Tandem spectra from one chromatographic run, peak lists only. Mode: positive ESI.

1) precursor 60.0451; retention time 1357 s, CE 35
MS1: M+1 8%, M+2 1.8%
moz:60.0451 | rel_int:100
moz:60.0815 | rel_int:1

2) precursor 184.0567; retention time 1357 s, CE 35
moz:117.0510 | rel_int:44
moz:135.0615 | rel_int:40
moz:136.0455 | rel_int:30
moz:136.9962 | rel_int:35
moz:137.9973 | rel_int:92
moz:155.0068 | rel_int:55
moz:156.0077 | rel_int:100
moz:161.0132 | rel_int:38
moz:161.0406 | rel_int:71
moz:179.0238 | rel_int:55

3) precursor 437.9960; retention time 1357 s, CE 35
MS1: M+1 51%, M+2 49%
moz:74.9000 | rel_int:18
moz:76.1082 | rel_int:19
moz:83.9877 | rel_int:19
moz:83.9906 | rel_int:22
moz:84.9033 | rel_int:19
moz:145.1446 | rel_int:21
moz:247.3084 | rel_int:20
moz:274.9595 | rel_int:100
moz:326.8850 | rel_int:21
moz:424.2799 | rel_int:20

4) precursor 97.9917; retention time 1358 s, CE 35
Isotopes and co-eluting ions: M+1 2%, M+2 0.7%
moz:56.9655 | rel_int:100

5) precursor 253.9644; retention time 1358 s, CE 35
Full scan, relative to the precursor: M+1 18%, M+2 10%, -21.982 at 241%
moz:149.9402 | rel_int:3
moz:212.9381 | rel_int:92
moz:230.9487 | rel_int:100
moz:248.9465 | rel_int:33
moz:253.9642 | rel_int:12

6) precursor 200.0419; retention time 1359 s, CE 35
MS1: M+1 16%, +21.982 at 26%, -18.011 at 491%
moz:132.9657 | rel_int:24
moz:135.9996 | rel_int:56
moz:150.9763 | rel_int:46
moz:152.9738 | rel_int:25
moz:154.0102 | rel_int:74
moz:159.0153 | rel_int:67
moz:176.9801 | rel_int:37
moz:176.9887 | rel_int:24
moz:177.0264 | rel_int:100
moz:194.9871 | rel_int:43

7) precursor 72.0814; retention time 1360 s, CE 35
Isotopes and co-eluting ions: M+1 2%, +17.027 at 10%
moz:53.0393 | rel_int:1
moz:55.0550 | rel_int:22
moz:56.0503 | rel_int:1
moz:57.0581 | rel_int:7
moz:72.0814 | rel_int:100

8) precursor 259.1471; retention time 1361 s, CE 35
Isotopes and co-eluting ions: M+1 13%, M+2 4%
moz:209.9678 | rel_int:21
moz:212.9319 | rel_int:17
moz:212.9759 | rel_int:79
moz:212.9882 | rel_int:51
moz:215.0189 | rel_int:100
moz:230.9325 | rel_int:24
moz:230.9429 | rel_int:25
moz:235.9917 | rel_int:47
moz:236.0044 | rel_int:29
moz:248.9431 | rel_int:14

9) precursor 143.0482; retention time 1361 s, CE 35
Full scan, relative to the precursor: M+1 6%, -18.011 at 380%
moz:60.9584 | rel_int:8
moz:95.0496 | rel_int:7
moz:97.0080 | rel_int:19
moz:102.0222 | rel_int:6
moz:118.0351 | rel_int:6
moz:120.0237 | rel_int:100
moz:135.0615 | rel_int:6
moz:136.0455 | rel_int:8
moz:137.9979 | rel_int:13
moz:138.0340 | rel_int:18

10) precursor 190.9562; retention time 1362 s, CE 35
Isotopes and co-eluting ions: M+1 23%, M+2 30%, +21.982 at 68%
moz:72.9909 | rel_int:3
moz:79.0133 | rel_int:3
moz:83.0798 | rel_int:3
moz:179.9046 | rel_int:3
moz:190.9563 | rel_int:100

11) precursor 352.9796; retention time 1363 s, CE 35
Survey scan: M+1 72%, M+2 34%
moz:131.0261 | rel_int:28
moz:192.9893 | rel_int:100
moz:210.9996 | rel_int:93
moz:216.0052 | rel_int:81
moz:226.9293 | rel_int:36
moz:234.0157 | rel_int:59
moz:239.0209 | rel_int:34
moz:254.7748 | rel_int:30
moz:308.8875 | rel_int:31
moz:326.8853 | rel_int:56

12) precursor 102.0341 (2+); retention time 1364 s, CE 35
moz:56.9655 | rel_int:26
moz:60.9584 | rel_int:85
moz:67.5105 | rel_int:11
moz:74.0607 | rel_int:15
moz:76.5158 | rel_int:9
moz:78.9976 | rel_int:6
moz:79.0184 | rel_int:39
moz:88.0236 | rel_int:24
moz:97.0080 | rel_int:100
moz:120.0238 | rel_int:18

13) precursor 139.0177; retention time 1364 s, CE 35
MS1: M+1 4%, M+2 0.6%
moz:56.9655 | rel_int:100
moz:93.9771 | rel_int:9
moz:97.9918 | rel_int:24
moz:116.0021 | rel_int:23
moz:124.8811 | rel_int:8
moz:125.0455 | rel_int:9
moz:134.0123 | rel_int:34

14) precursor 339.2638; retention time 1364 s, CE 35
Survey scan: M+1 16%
moz:161.0961 | rel_int:52
moz:234.1850 | rel_int:36
moz:266.9569 | rel_int:64
moz:276.1952 | rel_int:100
moz:282.9347 | rel_int:35
moz:286.9063 | rel_int:37
moz:304.9170 | rel_int:34
moz:312.8861 | rel_int:28
moz:312.9076 | rel_int:53
moz:312.9405 | rel_int:24

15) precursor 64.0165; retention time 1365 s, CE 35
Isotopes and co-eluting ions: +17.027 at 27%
moz:52.3638 | rel_int:100

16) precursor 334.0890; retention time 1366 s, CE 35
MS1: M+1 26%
moz:70.9448 | rel_int:4
moz:246.0118 | rel_int:5
moz:286.0420 | rel_int:11
moz:288.0572 | rel_int:100
moz:304.0527 | rel_int:6
moz:306.0675 | rel_int:76
moz:310.9147 | rel_int:7
moz:311.0739 | rel_int:9
moz:328.9144 | rel_int:6
moz:329.0839 | rel_int:10

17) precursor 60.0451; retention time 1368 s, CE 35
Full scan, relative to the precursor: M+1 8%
moz:60.0451 | rel_int:100
moz:60.0815 | rel_int:1

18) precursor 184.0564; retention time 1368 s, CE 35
moz:117.0510 | rel_int:51
moz:118.0351 | rel_int:43
moz:135.0615 | rel_int:38
moz:136.9963 | rel_int:37
moz:137.9973 | rel_int:100
moz:155.0068 | rel_int:38
moz:156.0077 | rel_int:88
moz:161.0132 | rel_int:41
moz:161.0406 | rel_int:69
moz:179.0235 | rel_int:52

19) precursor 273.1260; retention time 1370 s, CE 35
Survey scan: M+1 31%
moz:70.9290 | rel_int:39
moz:72.0349 | rel_int:47
moz:123.9233 | rel_int:41
moz:147.0267 | rel_int:52
moz:206.9334 | rel_int:43
moz:208.9664 | rel_int:57
moz:219.8881 | rel_int:42
moz:244.9436 | rel_int:76
moz:249.9581 | rel_int:41
moz:264.9247 | rel_int:100

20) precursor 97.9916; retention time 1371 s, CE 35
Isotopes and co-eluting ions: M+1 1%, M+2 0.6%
moz:56.9655 | rel_int:100

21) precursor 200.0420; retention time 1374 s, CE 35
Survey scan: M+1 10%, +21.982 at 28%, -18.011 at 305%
moz:132.9661 | rel_int:18
moz:134.0126 | rel_int:17
moz:135.9997 | rel_int:41
moz:150.9763 | rel_int:58
moz:152.9738 | rel_int:20
moz:154.0101 | rel_int:59
moz:159.0154 | rel_int:45
moz:176.9802 | rel_int:35
moz:177.0262 | rel_int:100
moz:194.9866 | rel_int:50

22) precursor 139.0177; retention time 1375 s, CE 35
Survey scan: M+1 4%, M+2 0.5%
moz:56.9655 | rel_int:100
moz:76.0199 | rel_int:7
moz:79.9478 | rel_int:7
moz:97.9916 | rel_int:27
moz:116.0019 | rel_int:26
moz:134.0124 | rel_int:21

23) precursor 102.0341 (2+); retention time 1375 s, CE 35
moz:56.9655 | rel_int:28
moz:60.9584 | rel_int:100
moz:67.5105 | rel_int:14
moz:74.0607 | rel_int:13
moz:76.5157 | rel_int:10
moz:78.9975 | rel_int:8
moz:79.0184 | rel_int:41
moz:88.0236 | rel_int:35
moz:97.0079 | rel_int:97
moz:120.0238 | rel_int:19

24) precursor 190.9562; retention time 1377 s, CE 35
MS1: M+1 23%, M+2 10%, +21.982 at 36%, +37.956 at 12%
moz:86.0955 | rel_int:2
moz:101.9576 | rel_int:3
moz:104.0377 | rel_int:3
moz:117.0012 | rel_int:2
moz:117.0743 | rel_int:3
moz:188.1591 | rel_int:3
moz:190.9563 | rel_int:100

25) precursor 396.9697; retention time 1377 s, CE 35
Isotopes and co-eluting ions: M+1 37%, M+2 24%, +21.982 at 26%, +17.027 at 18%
moz:145.9315 | rel_int:9
moz:192.9893 | rel_int:21
moz:211.0002 | rel_int:14
moz:214.2734 | rel_int:100
moz:216.0050 | rel_int:19
moz:234.0158 | rel_int:12
moz:307.8602 | rel_int:9
moz:326.8856 | rel_int:28
moz:370.8975 | rel_int:18
moz:383.3407 | rel_int:10

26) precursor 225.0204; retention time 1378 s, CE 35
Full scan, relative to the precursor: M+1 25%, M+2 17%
moz:96.0812 | rel_int:13
moz:134.9988 | rel_int:68
moz:153.0093 | rel_int:59
moz:158.0148 | rel_int:69
moz:176.0253 | rel_int:100
moz:179.0053 | rel_int:5
moz:181.0312 | rel_int:7
moz:199.0414 | rel_int:8
moz:208.1805 | rel_int:10
moz:215.9818 | rel_int:15

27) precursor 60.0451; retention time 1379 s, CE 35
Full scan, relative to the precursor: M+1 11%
moz:60.0451 | rel_int:100
moz:60.0815 | rel_int:1

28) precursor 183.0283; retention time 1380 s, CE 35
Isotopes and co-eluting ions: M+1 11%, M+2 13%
moz:118.9861 | rel_int:4
moz:135.9918 | rel_int:3
moz:135.9998 | rel_int:3
moz:136.9964 | rel_int:79
moz:153.0095 | rel_int:3
moz:154.0099 | rel_int:5
moz:155.0068 | rel_int:100
moz:160.0123 | rel_int:31
moz:178.0228 | rel_int:46

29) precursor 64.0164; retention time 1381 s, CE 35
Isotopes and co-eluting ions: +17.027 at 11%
moz:56.0176 | rel_int:86
moz:59.1541 | rel_int:100
moz:62.5081 | rel_int:86

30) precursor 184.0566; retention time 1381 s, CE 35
moz:117.0510 | rel_int:57
moz:135.0614 | rel_int:54
moz:136.0455 | rel_int:39
moz:137.9974 | rel_int:87
moz:155.0068 | rel_int:37
moz:156.0077 | rel_int:100
moz:161.0133 | rel_int:43
moz:161.0406 | rel_int:76
moz:179.0238 | rel_int:54
moz:179.0511 | rel_int:41

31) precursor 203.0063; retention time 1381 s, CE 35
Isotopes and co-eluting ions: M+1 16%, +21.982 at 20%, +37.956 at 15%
moz:100.0248 | rel_int:26
moz:118.0352 | rel_int:15
moz:128.9536 | rel_int:23
moz:156.9745 | rel_int:29
moz:174.9852 | rel_int:34
moz:179.9813 | rel_int:16
moz:179.9904 | rel_int:100
moz:197.9915 | rel_int:29
moz:198.0013 | rel_int:70
moz:203.0070 | rel_int:6

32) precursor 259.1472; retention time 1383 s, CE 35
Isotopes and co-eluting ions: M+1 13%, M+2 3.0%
moz:209.9672 | rel_int:58
moz:212.9327 | rel_int:28
moz:212.9762 | rel_int:97
moz:212.9886 | rel_int:100
moz:216.8461 | rel_int:81
moz:230.9327 | rel_int:35
moz:230.9433 | rel_int:33
moz:235.9922 | rel_int:60
moz:236.0047 | rel_int:56
moz:248.9439 | rel_int:28

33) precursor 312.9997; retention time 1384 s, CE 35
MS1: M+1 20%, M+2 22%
moz:91.0548 | rel_int:37
moz:134.9990 | rel_int:41
moz:153.0095 | rel_int:50
moz:158.0150 | rel_int:75
moz:176.0253 | rel_int:100
moz:199.0417 | rel_int:42
moz:220.2303 | rel_int:47
moz:286.9060 | rel_int:84
moz:289.9400 | rel_int:67
moz:304.9171 | rel_int:83

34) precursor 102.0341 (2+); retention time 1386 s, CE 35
moz:56.9655 | rel_int:29
moz:60.9584 | rel_int:100
moz:67.5105 | rel_int:11
moz:74.0607 | rel_int:15
moz:76.5159 | rel_int:12
moz:79.0184 | rel_int:32
moz:88.0236 | rel_int:27
moz:97.0080 | rel_int:86
moz:120.0238 | rel_int:17
moz:120.0325 | rel_int:7

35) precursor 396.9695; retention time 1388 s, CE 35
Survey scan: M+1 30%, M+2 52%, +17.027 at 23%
moz:78.9785 | rel_int:39
moz:192.9894 | rel_int:93
moz:210.9997 | rel_int:100
moz:216.0050 | rel_int:58
moz:228.9389 | rel_int:44
moz:234.0159 | rel_int:56
moz:280.9033 | rel_int:45
moz:326.8860 | rel_int:83
moz:370.8977 | rel_int:81
moz:381.8323 | rel_int:41

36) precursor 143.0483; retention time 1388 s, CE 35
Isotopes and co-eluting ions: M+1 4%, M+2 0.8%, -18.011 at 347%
moz:60.9584 | rel_int:6
moz:95.0496 | rel_int:11
moz:97.0082 | rel_int:18
moz:102.0223 | rel_int:7
moz:117.0514 | rel_int:6
moz:118.0352 | rel_int:9
moz:120.0237 | rel_int:100
moz:136.0455 | rel_int:12
moz:137.9981 | rel_int:19
moz:138.0343 | rel_int:14

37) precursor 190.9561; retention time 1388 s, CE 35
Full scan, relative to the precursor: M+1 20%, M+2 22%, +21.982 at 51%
moz:50.9484 | rel_int:2
moz:68.0145 | rel_int:2
moz:127.1151 | rel_int:2
moz:190.9562 | rel_int:100

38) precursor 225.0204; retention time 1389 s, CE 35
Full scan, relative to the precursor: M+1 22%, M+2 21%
moz:96.0813 | rel_int:11
moz:134.9989 | rel_int:62
moz:153.0094 | rel_int:65
moz:158.0149 | rel_int:74
moz:176.0255 | rel_int:100
moz:179.0055 | rel_int:5
moz:181.0311 | rel_int:7
moz:199.0414 | rel_int:9
moz:208.1808 | rel_int:6
moz:215.9749 | rel_int:7

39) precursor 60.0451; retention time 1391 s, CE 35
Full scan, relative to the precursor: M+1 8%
moz:60.0451 | rel_int:100
moz:60.0815 | rel_int:1

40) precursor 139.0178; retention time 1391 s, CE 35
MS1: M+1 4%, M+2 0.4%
moz:56.9655 | rel_int:100
moz:97.9917 | rel_int:28
moz:116.0021 | rel_int:35
moz:134.0126 | rel_int:25
moz:135.9768 | rel_int:8

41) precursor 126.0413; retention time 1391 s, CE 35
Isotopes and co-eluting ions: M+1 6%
moz:84.9602 | rel_int:33
moz:85.0514 | rel_int:18
moz:101.0255 | rel_int:98
moz:102.0224 | rel_int:91
moz:103.0257 | rel_int:66
moz:118.0350 | rel_int:16
moz:119.0356 | rel_int:57
moz:120.0327 | rel_int:54
moz:121.0152 | rel_int:100
moz:121.0361 | rel_int:53

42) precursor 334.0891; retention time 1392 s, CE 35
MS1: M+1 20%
moz:56.9655 | rel_int:4
moz:204.1354 | rel_int:3
moz:246.0107 | rel_int:4
moz:270.0472 | rel_int:7
moz:286.0417 | rel_int:11
moz:288.0572 | rel_int:100
moz:304.0522 | rel_int:7
moz:306.0679 | rel_int:78
moz:311.0727 | rel_int:8
moz:329.0852 | rel_int:6

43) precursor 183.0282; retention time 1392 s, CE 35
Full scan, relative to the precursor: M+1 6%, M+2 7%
moz:118.9862 | rel_int:4
moz:135.9998 | rel_int:4
moz:136.9963 | rel_int:83
moz:153.0094 | rel_int:3
moz:154.0101 | rel_int:5
moz:155.0068 | rel_int:100
moz:160.0122 | rel_int:32
moz:178.0227 | rel_int:51

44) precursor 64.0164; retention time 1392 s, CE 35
moz:55.1241 | rel_int:100

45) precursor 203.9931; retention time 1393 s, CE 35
moz:136.9499 | rel_int:5
moz:136.9876 | rel_int:8
moz:154.9980 | rel_int:100
moz:173.0088 | rel_int:29
moz:175.9860 | rel_int:6
moz:178.0140 | rel_int:58
moz:180.9086 | rel_int:20
moz:180.9919 | rel_int:8
moz:198.9195 | rel_int:11
moz:199.0022 | rel_int:6

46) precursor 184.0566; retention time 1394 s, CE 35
moz:117.0512 | rel_int:57
moz:118.0351 | rel_int:45
moz:135.0614 | rel_int:50
moz:136.9964 | rel_int:42
moz:137.9973 | rel_int:100
moz:155.0067 | rel_int:41
moz:156.0077 | rel_int:100
moz:161.0135 | rel_int:38
moz:161.0407 | rel_int:87
moz:179.0237 | rel_int:51

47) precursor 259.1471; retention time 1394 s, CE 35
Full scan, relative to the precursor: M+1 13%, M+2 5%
moz:191.9574 | rel_int:11
moz:209.9677 | rel_int:20
moz:212.9761 | rel_int:43
moz:212.9887 | rel_int:36
moz:214.1605 | rel_int:100
moz:230.9319 | rel_int:15
moz:230.9430 | rel_int:18
moz:235.9922 | rel_int:29
moz:236.0040 | rel_int:14
moz:248.9435 | rel_int:14

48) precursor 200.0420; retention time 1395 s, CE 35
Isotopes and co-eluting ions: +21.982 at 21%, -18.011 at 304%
moz:132.9660 | rel_int:39
moz:135.9918 | rel_int:23
moz:135.9997 | rel_int:56
moz:150.9766 | rel_int:72
moz:154.0102 | rel_int:67
moz:159.0153 | rel_int:58
moz:168.9870 | rel_int:26
moz:176.9802 | rel_int:24
moz:177.0262 | rel_int:100
moz:194.9866 | rel_int:42

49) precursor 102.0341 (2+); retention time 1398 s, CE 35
moz:56.9656 | rel_int:26
moz:60.9584 | rel_int:100
moz:67.5106 | rel_int:10
moz:74.0608 | rel_int:15
moz:76.5158 | rel_int:8
moz:79.0185 | rel_int:31
moz:88.0236 | rel_int:20
moz:97.0081 | rel_int:99
moz:120.0238 | rel_int:15
moz:120.0327 | rel_int:9

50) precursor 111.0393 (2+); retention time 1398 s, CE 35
moz:70.0294 | rel_int:15
moz:70.0659 | rel_int:100
moz:72.3485 | rel_int:9
moz:72.3712 | rel_int:10
moz:72.4149 | rel_int:9
moz:76.5158 | rel_int:11
moz:83.0610 | rel_int:27
moz:96.0686 | rel_int:23
moz:158.9402 | rel_int:10
moz:218.8896 | rel_int:33

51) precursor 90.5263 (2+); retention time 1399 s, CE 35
moz:56.9655 | rel_int:42
moz:67.5106 | rel_int:12
moz:70.0659 | rel_int:4
moz:72.0814 | rel_int:100
moz:73.0848 | rel_int:4
moz:76.5158 | rel_int:23
moz:79.0185 | rel_int:14
moz:88.0237 | rel_int:8
moz:97.3714 | rel_int:4
moz:107.2123 | rel_int:3

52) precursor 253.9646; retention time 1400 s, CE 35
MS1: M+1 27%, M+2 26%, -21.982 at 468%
moz:76.0630 | rel_int:3
moz:79.0982 | rel_int:3
moz:81.0797 | rel_int:3
moz:212.9382 | rel_int:90
moz:230.9488 | rel_int:100
moz:235.8731 | rel_int:4
moz:248.9466 | rel_int:44
moz:253.9651 | rel_int:8

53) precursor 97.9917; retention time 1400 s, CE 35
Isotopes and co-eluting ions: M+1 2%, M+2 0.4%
moz:56.9655 | rel_int:100

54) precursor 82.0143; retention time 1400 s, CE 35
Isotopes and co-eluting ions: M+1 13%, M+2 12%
moz:56.9655 | rel_int:3
moz:62.0245 | rel_int:3
moz:71.0298 | rel_int:100
moz:77.0090 | rel_int:4
moz:80.0350 | rel_int:23
moz:82.0143 | rel_int:4

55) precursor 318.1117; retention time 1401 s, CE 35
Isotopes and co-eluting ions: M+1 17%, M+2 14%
moz:230.0330 | rel_int:15
moz:248.0435 | rel_int:39
moz:254.0333 | rel_int:24
moz:270.0644 | rel_int:16
moz:272.0438 | rel_int:14
moz:272.0797 | rel_int:15
moz:288.0746 | rel_int:18
moz:290.0903 | rel_int:72
moz:295.0958 | rel_int:74
moz:313.1062 | rel_int:100

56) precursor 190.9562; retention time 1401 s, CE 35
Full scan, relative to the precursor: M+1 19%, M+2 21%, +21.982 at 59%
moz:50.9798 | rel_int:2
moz:64.0285 | rel_int:2
moz:70.9817 | rel_int:2
moz:147.0562 | rel_int:2
moz:190.9563 | rel_int:100

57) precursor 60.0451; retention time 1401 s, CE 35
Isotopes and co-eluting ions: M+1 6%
moz:60.0451 | rel_int:100
moz:60.0815 | rel_int:1

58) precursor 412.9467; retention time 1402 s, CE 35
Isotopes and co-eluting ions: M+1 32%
moz:159.1762 | rel_int:14
moz:208.9673 | rel_int:29
moz:215.0269 | rel_int:100
moz:238.2574 | rel_int:11
moz:267.9576 | rel_int:11
moz:272.2010 | rel_int:15
moz:272.9626 | rel_int:22
moz:293.9569 | rel_int:12
moz:327.0091 | rel_int:12
moz:386.8528 | rel_int:11

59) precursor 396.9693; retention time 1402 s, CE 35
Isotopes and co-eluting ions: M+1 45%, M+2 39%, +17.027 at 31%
moz:82.9740 | rel_int:39
moz:189.9637 | rel_int:38
moz:192.9894 | rel_int:99
moz:206.0442 | rel_int:43
moz:216.0058 | rel_int:83
moz:234.0152 | rel_int:54
moz:280.9019 | rel_int:50
moz:326.8861 | rel_int:100
moz:346.4121 | rel_int:41
moz:370.8966 | rel_int:76

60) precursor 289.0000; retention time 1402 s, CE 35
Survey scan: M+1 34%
moz:51.0412 | rel_int:44
moz:57.0864 | rel_int:45
moz:108.0960 | rel_int:41
moz:203.1992 | rel_int:52
moz:280.9022 | rel_int:100

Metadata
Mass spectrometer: Q Exactive
This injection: setting: Puget Sound seawater, 8 m depth, summer; method: HILIC positive mode DDA; latitude and longitude as deposited: 48.15 N, 123.01 W; material: marine particulate matter on filter; time: 96 hours; dose: 90 nM; treatment: 13C7,15N-labelled homarine
Title: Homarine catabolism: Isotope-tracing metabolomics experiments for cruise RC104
